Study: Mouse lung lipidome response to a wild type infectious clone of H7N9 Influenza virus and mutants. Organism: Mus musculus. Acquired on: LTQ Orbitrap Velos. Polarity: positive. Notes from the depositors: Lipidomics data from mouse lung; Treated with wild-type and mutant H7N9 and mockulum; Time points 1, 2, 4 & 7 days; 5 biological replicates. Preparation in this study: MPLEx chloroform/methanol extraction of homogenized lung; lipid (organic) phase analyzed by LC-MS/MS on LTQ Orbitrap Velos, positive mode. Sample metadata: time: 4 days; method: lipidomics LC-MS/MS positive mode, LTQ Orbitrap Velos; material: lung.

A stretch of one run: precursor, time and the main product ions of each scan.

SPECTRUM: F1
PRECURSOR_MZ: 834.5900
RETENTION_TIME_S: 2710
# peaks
649.5763 100%; 183.9912 19%; 747.5679 18%; 577.5861 14%; 752.5881 11%; 816.6630 9%;
258.0610 7%; 185.0520 6%; 627.5485 6%; 355.1003 6%
$$$$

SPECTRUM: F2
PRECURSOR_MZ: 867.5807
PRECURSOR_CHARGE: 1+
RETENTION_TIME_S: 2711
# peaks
604.6782 100%; 682.6217 65%; 849.6838 50%; 623.5844 23%; 782.5951 18%; 603.6519 15%;
607.6302 12%; 831.8065 10%; 807.7207 10%; 780.7004 9%
$$$$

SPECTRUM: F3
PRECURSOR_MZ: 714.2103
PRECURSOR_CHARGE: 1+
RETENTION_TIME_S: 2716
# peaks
655.4847 100%; 371.0715 81%; 355.0750 54%; 531.5836 18%; 573.6257 15%; 695.7405 9%;
696.5605 8%; 669.2848 7%; 654.4777 6%; 656.5085 5%
$$$$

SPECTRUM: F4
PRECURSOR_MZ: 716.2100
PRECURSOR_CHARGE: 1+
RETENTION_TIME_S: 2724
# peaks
184.0691 100%; 656.6067 40%; 355.1762 34%; 357.1244 31%; 373.1754 27%; 575.6680 26%;
372.1170 22%; 371.1255 21%; 697.9097 21%; 698.7416 16%
$$$$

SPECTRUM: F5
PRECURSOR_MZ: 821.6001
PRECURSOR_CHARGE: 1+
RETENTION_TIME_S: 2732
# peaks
577.5828 100%; 649.5939 21%; 604.6101 19%
$$$$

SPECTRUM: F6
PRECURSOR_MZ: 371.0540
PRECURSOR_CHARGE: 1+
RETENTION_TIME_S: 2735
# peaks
355.1242 100%; 329.0193 57%; 259.1921 20%; 353.1234 14%; 195.0659 12%; 241.1607 6%;
147.0060 6%; 310.9716 6%; 294.9741 6%; 129.0128 6%
$$$$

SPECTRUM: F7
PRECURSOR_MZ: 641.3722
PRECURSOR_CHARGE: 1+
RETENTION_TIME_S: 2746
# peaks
194.9827 100%; 623.6519 41%; 578.6759 18%; 596.5711 14%; 624.5386 13%; 622.8286 10%;
355.3897 10%; 583.6057 9%; 560.6544 8%; 577.4757 8%
$$$$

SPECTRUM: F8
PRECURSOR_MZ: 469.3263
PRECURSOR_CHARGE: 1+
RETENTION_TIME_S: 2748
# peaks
329.1760 100%; 424.4124 77%; 451.5112 68%; 452.4841 64%; 450.8763 42%; 423.4789 33%;
409.2375 26%; 406.3047 24%; 330.1312 20%; 460.6948 17%
$$$$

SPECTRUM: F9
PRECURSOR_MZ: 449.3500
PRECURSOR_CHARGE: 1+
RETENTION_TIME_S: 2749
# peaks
290.1785 100%; 291.1387 96%; 141.0429 88%; 142.0829 50%; 309.2639 46%; 431.5156 43%;
289.0543 42%; 308.1780 27%; 85.0497 24%; 433.2151 21%
$$$$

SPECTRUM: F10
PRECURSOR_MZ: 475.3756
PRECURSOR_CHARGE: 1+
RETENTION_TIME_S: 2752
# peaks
289.0988 100%; 317.2051 72%; 303.1899 65%; 141.1688 55%; 307.2085 35%; 99.1197 34%;
169.1479 34%; 155.1032 33%; 335.2279 23%; 113.1440 21%
$$$$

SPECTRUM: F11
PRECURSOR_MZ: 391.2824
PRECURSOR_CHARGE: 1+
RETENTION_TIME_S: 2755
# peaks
148.9505 100%; 279.1211 93%; 113.0624 31%; 260.9746 22%; 166.9561 21%; 71.0987 12%;
373.3625 7%
$$$$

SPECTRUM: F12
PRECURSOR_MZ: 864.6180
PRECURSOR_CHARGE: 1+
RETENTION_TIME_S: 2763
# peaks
846.6763 100%; 679.6417 85%; 779.6125 63%; 521.7594 21%; 804.7129 21%; 805.7230 20%;
184.0745 19%; 522.6389 16%; 801.6321 16%; 623.5819 15%
$$$$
